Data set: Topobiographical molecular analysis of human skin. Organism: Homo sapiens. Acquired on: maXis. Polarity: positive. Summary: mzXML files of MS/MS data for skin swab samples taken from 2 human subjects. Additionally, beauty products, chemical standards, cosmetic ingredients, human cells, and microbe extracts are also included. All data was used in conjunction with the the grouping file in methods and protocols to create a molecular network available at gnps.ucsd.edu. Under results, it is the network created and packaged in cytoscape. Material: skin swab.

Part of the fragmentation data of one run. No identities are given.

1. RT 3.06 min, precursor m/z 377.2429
- m/z:171.1016 | relInt:10000
- m/z:189.1116 | relInt:6821
- m/z:107.0847 | relInt:1428
- m/z:172.1034 | relInt:1428
- m/z:179.0698 | relInt:1122
- m/z:190.1147 | relInt:816
- m/z:153.0924 | relInt:748
- m/z:375.1834 | relInt:697
- m/z:125.0944 | relInt:629
- m/z:97.0998 | relInt:527
- m/z:309.1641 | relInt:527
- m/z:285.1571 | relInt:510
- m/z:217.0867 | relInt:493
- m/z:257.1001 | relInt:493
- m/z:126.0980 | relInt:459
- m/z:179.0004 | relInt:442
- m/z:105.0696 | relInt:425
- m/z:175.0744 | relInt:425
- m/z:195.1204 | relInt:425
- m/z:233.0946 | relInt:425
- m/z:346.1561 | relInt:425
- m/z:375.2311 | relInt:425
- m/z:149.0588 | relInt:408
- m/z:263.0691 | relInt:408
- m/z:146.0374 | relInt:391
- m/z:178.0546 | relInt:391
- m/z:199.0983 | relInt:391
- m/z:131.0390 | relInt:374
- m/z:143.1040 | relInt:374
- m/z:147.0483 | relInt:374
- m/z:209.1309 | relInt:374
- m/z:278.1479 | relInt:374
- m/z:285.1089 | relInt:374
- m/z:297.7208 | relInt:374
- m/z:129.0708 | relInt:357
- m/z:195.0620 | relInt:357

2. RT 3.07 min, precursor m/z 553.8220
- m/z:365.1349 | relInt:10000
- m/z:337.1020 | relInt:8147
- m/z:201.1226 | relInt:5091
- m/z:265.1549 | relInt:3611
- m/z:366.1329 | relInt:3611
- m/z:309.1623 | relInt:3425
- m/z:508.2627 | relInt:3333
- m/z:389.1880 | relInt:3147
- m/z:473.9598 | relInt:2777
- m/z:456.2549 | relInt:2684
- m/z:325.1936 | relInt:2593
- m/z:338.1042 | relInt:2593
- m/z:395.2108 | relInt:2593
- m/z:129.1046 | relInt:2407
- m/z:327.1579 | relInt:2407
- m/z:537.9882 | relInt:2407
- m/z:130.0531 | relInt:2314
- m/z:303.1211 | relInt:2314
- m/z:355.1103 | relInt:2314
- m/z:487.1930 | relInt:2314
- m/z:514.0437 | relInt:2314
- m/z:217.1365 | relInt:2223
- m/z:227.0660 | relInt:2223
- m/z:409.2387 | relInt:2223
- m/z:463.1740 | relInt:2223
- m/z:533.1245 | relInt:2223
- m/z:535.3304 | relInt:2223
- m/z:330.1244 | relInt:2130
- m/z:332.1361 | relInt:2130
- m/z:345.0915 | relInt:2130
- m/z:391.1810 | relInt:2130
- m/z:511.2840 | relInt:2130
- m/z:552.2634 | relInt:2130
- m/z:370.1795 | relInt:2037
- m/z:545.6990 | relInt:2037
- m/z:548.7783 | relInt:2037

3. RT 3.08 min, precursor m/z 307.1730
- m/z:305.1320 | relInt:10000
- m/z:201.0134 | relInt:4804
- m/z:175.9647 | relInt:3246
- m/z:297.1548 | relInt:3246
- m/z:238.0658 | relInt:3117
- m/z:252.1757 | relInt:3117
- m/z:160.0747 | relInt:2987
- m/z:215.0932 | relInt:2987
- m/z:281.2003 | relInt:2987
- m/z:187.1135 | relInt:2856
- m/z:211.0936 | relInt:2856
- m/z:119.0146 | relInt:2727
- m/z:223.0744 | relInt:2727
- m/z:233.2250 | relInt:2727
- m/z:264.0034 | relInt:2727
- m/z:269.1424 | relInt:2727
- m/z:182.1102 | relInt:2597
- m/z:215.1516 | relInt:2597
- m/z:245.1618 | relInt:2597
- m/z:246.1716 | relInt:2597
- m/z:259.1956 | relInt:2597
- m/z:109.0565 | relInt:2468
- m/z:137.0656 | relInt:2468
- m/z:161.0851 | relInt:2468
- m/z:227.1375 | relInt:2468
- m/z:236.1492 | relInt:2468
- m/z:280.8904 | relInt:2468
- m/z:291.1820 | relInt:2337
- m/z:247.0852 | relInt:2208

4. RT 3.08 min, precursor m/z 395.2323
- m/z:393.1884 | relInt:10000
- m/z:167.0790 | relInt:4572
- m/z:195.1097 | relInt:4002
- m/z:123.1143 | relInt:3572
- m/z:314.1335 | relInt:3572
- m/z:341.2202 | relInt:3572
- m/z:371.1517 | relInt:3572
- m/z:162.0683 | relInt:3429
- m/z:233.1643 | relInt:3429
- m/z:108.9942 | relInt:3286
- m/z:179.0615 | relInt:3286
- m/z:358.1930 | relInt:3286
- m/z:387.2033 | relInt:3286
- m/z:108.0828 | relInt:3144
- m/z:185.1132 | relInt:3144
- m/z:332.0671 | relInt:3144
- m/z:144.1715 | relInt:3001
- m/z:196.1270 | relInt:3001
- m/z:282.0379 | relInt:3001
- m/z:310.0666 | relInt:3001
- m/z:313.1342 | relInt:3001
- m/z:330.1423 | relInt:3001
- m/z:387.8100 | relInt:3001
- m/z:219.1039 | relInt:2859
- m/z:236.0606 | relInt:2859
- m/z:287.1633 | relInt:2859
- m/z:309.0835 | relInt:2859
- m/z:340.2072 | relInt:2859
- m/z:186.9857 | relInt:2716
- m/z:247.0834 | relInt:2716
- m/z:301.0889 | relInt:2716
- m/z:304.1639 | relInt:2716
- m/z:392.1331 | relInt:2716
- m/z:393.1456 | relInt:2716
- m/z:233.0766 | relInt:2429
- m/z:393.2380 | relInt:2286

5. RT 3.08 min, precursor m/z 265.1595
- m/z:190.0647 | relInt:10000
- m/z:205.0845 | relInt:8303
- m/z:209.1147 | relInt:6887
- m/z:167.1053 | relInt:4528
- m/z:173.0609 | relInt:4433
- m/z:145.0609 | relInt:3303
- m/z:247.1427 | relInt:3303
- m/z:247.0927 | relInt:2924
- m/z:250.1558 | relInt:2736
- m/z:149.0612 | relInt:2547
- m/z:263.0577 | relInt:2547
- m/z:128.0585 | relInt:2453
- m/z:179.1068 | relInt:2359
- m/z:180.1087 | relInt:2359
- m/z:227.0592 | relInt:2359
- m/z:260.7473 | relInt:2359
- m/z:205.0335 | relInt:2264
- m/z:249.1454 | relInt:2264
- m/z:163.1103 | relInt:2171
- m/z:228.1575 | relInt:2171
- m/z:119.0449 | relInt:1981
- m/z:147.0434 | relInt:1981
- m/z:154.0397 | relInt:1981
- m/z:194.1577 | relInt:1981
- m/z:215.0961 | relInt:1981
- m/z:234.9895 | relInt:1981
- m/z:235.0962 | relInt:1981
- m/z:115.0531 | relInt:1887
- m/z:133.1024 | relInt:1887
- m/z:157.0577 | relInt:1887
- m/z:170.0465 | relInt:1887
- m/z:183.1205 | relInt:1887
- m/z:187.0645 | relInt:1887
- m/z:224.0764 | relInt:1887
- m/z:257.1191 | relInt:1887
- m/z:105.0655 | relInt:1792

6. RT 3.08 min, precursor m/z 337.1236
- m/z:335.1775 | relInt:10000
- m/z:178.0572 | relInt:7218
- m/z:207.0971 | relInt:7218
- m/z:125.0189 | relInt:6942
- m/z:132.0744 | relInt:6942
- m/z:268.1028 | relInt:6662
- m/z:284.1522 | relInt:6662
- m/z:322.1707 | relInt:6662
- m/z:335.1492 | relInt:6662
- m/z:240.1104 | relInt:6387
- m/z:242.1017 | relInt:6387
- m/z:319.1051 | relInt:6387
- m/z:332.1722 | relInt:6387
- m/z:153.0936 | relInt:6111
- m/z:239.0547 | relInt:6111
- m/z:283.1543 | relInt:6111
- m/z:283.1978 | relInt:6111
- m/z:171.0878 | relInt:5831
- m/z:281.1316 | relInt:5831
- m/z:143.0040 | relInt:5556
- m/z:187.0618 | relInt:5556
- m/z:190.0679 | relInt:5556
- m/z:208.0998 | relInt:5556
- m/z:209.1165 | relInt:5556
- m/z:295.0472 | relInt:5556
- m/z:307.1430 | relInt:5556
- m/z:109.1043 | relInt:5276
- m/z:164.0741 | relInt:5276
- m/z:226.7392 | relInt:5276
- m/z:320.2156 | relInt:5276
- m/z:301.1663 | relInt:5000

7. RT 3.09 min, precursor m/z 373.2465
- m/z:211.1686 | relInt:10000
- m/z:193.1573 | relInt:4275
- m/z:177.1102 | relInt:3274
- m/z:175.1467 | relInt:3076
- m/z:135.1169 | relInt:2450
- m/z:109.1004 | relInt:2350
- m/z:133.0856 | relInt:2325
- m/z:212.1704 | relInt:1775
- m/z:194.1636 | relInt:1625
- m/z:144.0761 | relInt:1550
- m/z:185.1076 | relInt:1150
- m/z:151.1489 | relInt:1125
- m/z:265.0739 | relInt:1075
- m/z:119.0853 | relInt:1050
- m/z:121.1024 | relInt:950
- m/z:133.1018 | relInt:925
- m/z:219.0686 | relInt:875
- m/z:158.1060 | relInt:775
- m/z:265.1599 | relInt:775
- m/z:105.0683 | relInt:725
- m/z:209.1515 | relInt:725
- m/z:296.1480 | relInt:725
- m/z:111.0842 | relInt:700
- m/z:243.1475 | relInt:700
- m/z:155.1039 | relInt:675
- m/z:218.0868 | relInt:675
- m/z:285.0915 | relInt:675
- m/z:107.0835 | relInt:650
- m/z:149.0638 | relInt:650
- m/z:166.0897 | relInt:650
- m/z:123.0856 | relInt:625
- m/z:155.9831 | relInt:625
- m/z:191.0769 | relInt:625
- m/z:283.1717 | relInt:625
- m/z:91.0516 | relInt:600
- m/z:102.0657 | relInt:600

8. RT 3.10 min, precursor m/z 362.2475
- m/z:163.0746 | relInt:10000
- m/z:133.0859 | relInt:5293
- m/z:177.1115 | relInt:4626
- m/z:105.0337 | relInt:4392
- m/z:221.1385 | relInt:3608
- m/z:343.1522 | relInt:3176
- m/z:199.1256 | relInt:3098
- m/z:155.1016 | relInt:2825
- m/z:265.1660 | relInt:2274
- m/z:309.2084 | relInt:1843
- m/z:243.1504 | relInt:1608
- m/z:360.2469 | relInt:1490
- m/z:146.0950 | relInt:1255
- m/z:162.1797 | relInt:1255
- m/z:168.1062 | relInt:1216
- m/z:325.2023 | relInt:1177
- m/z:111.0758 | relInt:1137
- m/z:102.0688 | relInt:1059
- m/z:104.0448 | relInt:1059
- m/z:321.6641 | relInt:1059
- m/z:344.1538 | relInt:1059
- m/z:125.0542 | relInt:980
- m/z:183.0721 | relInt:980
- m/z:166.0539 | relInt:941
- m/z:203.0539 | relInt:941
- m/z:221.0951 | relInt:941
- m/z:230.1411 | relInt:941
- m/z:259.0932 | relInt:941
- m/z:272.1171 | relInt:941
- m/z:121.1083 | relInt:902
- m/z:125.0856 | relInt:902

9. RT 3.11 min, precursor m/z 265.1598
- m/z:209.1153 | relInt:10000
- m/z:249.1435 | relInt:6601
- m/z:263.1230 | relInt:6101
- m/z:218.0674 | relInt:4700
- m/z:161.0952 | relInt:3899
- m/z:173.1172 | relInt:3899
- m/z:171.1060 | relInt:2900
- m/z:187.0972 | relInt:2700
- m/z:141.0964 | relInt:2600
- m/z:185.1229 | relInt:2600
- m/z:104.9453 | relInt:2500
- m/z:205.0943 | relInt:2500
- m/z:229.1197 | relInt:2500
- m/z:99.8551 | relInt:2400
- m/z:125.0612 | relInt:2400
- m/z:125.0990 | relInt:2400
- m/z:225.1134 | relInt:2400
- m/z:254.1372 | relInt:2400
- m/z:105.0349 | relInt:2300
- m/z:105.0675 | relInt:2300
- m/z:122.1059 | relInt:2300
- m/z:145.0634 | relInt:2300
- m/z:196.1159 | relInt:2300
- m/z:200.1095 | relInt:2300
- m/z:259.0869 | relInt:2300
- m/z:107.0476 | relInt:2200
- m/z:121.0623 | relInt:2200
- m/z:154.1632 | relInt:2200
- m/z:168.1255 | relInt:2200
- m/z:241.1406 | relInt:2200
- m/z:97.0615 | relInt:2100
- m/z:99.0441 | relInt:2100
- m/z:149.0952 | relInt:2100
- m/z:173.0623 | relInt:2100
- m/z:206.0883 | relInt:2100
- m/z:230.1562 | relInt:2100

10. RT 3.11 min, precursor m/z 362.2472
- m/z:163.0757 | relInt:10000
- m/z:105.0344 | relInt:4473
- m/z:177.1102 | relInt:4436
- m/z:133.0849 | relInt:3164
- m/z:164.0774 | relInt:2218
- m/z:326.2385 | relInt:1927
- m/z:155.1036 | relInt:1782
- m/z:243.1517 | relInt:1746
- m/z:221.1356 | relInt:1600
- m/z:343.1607 | relInt:1564
- m/z:199.1272 | relInt:1527
- m/z:291.2050 | relInt:1055
- m/z:324.2082 | relInt:1055
- m/z:283.1309 | relInt:1018
- m/z:122.1059 | relInt:982
- m/z:187.1217 | relInt:945
- m/z:342.2237 | relInt:945
- m/z:124.0847 | relInt:909
- m/z:145.0466 | relInt:909
- m/z:198.0475 | relInt:909
- m/z:209.0188 | relInt:909
- m/z:232.1211 | relInt:909
- m/z:123.1165 | relInt:873
- m/z:167.0239 | relInt:873
- m/z:119.1100 | relInt:836
- m/z:179.1334 | relInt:836
- m/z:185.1171 | relInt:836
- m/z:328.2159 | relInt:836
- m/z:107.0497 | relInt:800
- m/z:135.1149 | relInt:800
- m/z:146.0325 | relInt:800
- m/z:222.1459 | relInt:800
- m/z:360.1186 | relInt:800
- m/z:146.0926 | relInt:764
- m/z:200.1123 | relInt:764
- m/z:215.1166 | relInt:764

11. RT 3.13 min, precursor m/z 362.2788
- m/z:163.0748 | relInt:10000
- m/z:326.2333 | relInt:5918
- m/z:105.0333 | relInt:2585
- m/z:327.2353 | relInt:2059
- m/z:106.0366 | relInt:1610
- m/z:308.2204 | relInt:1311
- m/z:200.0617 | relInt:1161
- m/z:333.1369 | relInt:1161
- m/z:251.2002 | relInt:1124
- m/z:164.0785 | relInt:1086
- m/z:108.0477 | relInt:936
- m/z:127.0794 | relInt:936
- m/z:201.0839 | relInt:936
- m/z:252.1995 | relInt:936
- m/z:185.1144 | relInt:899
- m/z:245.1525 | relInt:899
- m/z:291.0987 | relInt:899
- m/z:129.0979 | relInt:861
- m/z:149.0587 | relInt:861
- m/z:155.1102 | relInt:861
- m/z:159.1177 | relInt:861
- m/z:244.1635 | relInt:861
- m/z:289.1885 | relInt:861
- m/z:358.0011 | relInt:861
- m/z:110.1056 | relInt:824
- m/z:174.0892 | relInt:824
- m/z:175.0296 | relInt:824
- m/z:125.0545 | relInt:787
- m/z:165.0779 | relInt:787
- m/z:175.0586 | relInt:787
- m/z:247.1615 | relInt:787
- m/z:280.2213 | relInt:787
- m/z:286.7625 | relInt:787
- m/z:109.0991 | relInt:749
- m/z:123.1143 | relInt:749
- m/z:307.2038 | relInt:749

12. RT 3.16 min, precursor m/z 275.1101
- m/z:232.1806 | relInt:10000
- m/z:233.1841 | relInt:1208
- m/z:95.0621 | relInt:1040
- m/z:222.1252 | relInt:1040
- m/z:230.1622 | relInt:939
- m/z:93.0547 | relInt:872
- m/z:138.1302 | relInt:872
- m/z:201.0811 | relInt:872
- m/z:151.1293 | relInt:839
- m/z:188.0612 | relInt:839
- m/z:223.1245 | relInt:839
- m/z:267.0913 | relInt:839
- m/z:261.1392 | relInt:806
- m/z:165.1277 | relInt:772
- m/z:123.0547 | relInt:739
- m/z:159.1202 | relInt:739
- m/z:211.1456 | relInt:739
- m/z:106.0645 | relInt:705
- m/z:139.1077 | relInt:705
- m/z:183.1448 | relInt:705
- m/z:205.1656 | relInt:705
- m/z:107.0455 | relInt:671
- m/z:139.0725 | relInt:671
- m/z:147.0700 | relInt:671
- m/z:203.0143 | relInt:671
- m/z:232.0726 | relInt:671
- m/z:234.1917 | relInt:671
- m/z:174.0997 | relInt:638
- m/z:257.2499 | relInt:638
- m/z:264.1069 | relInt:638
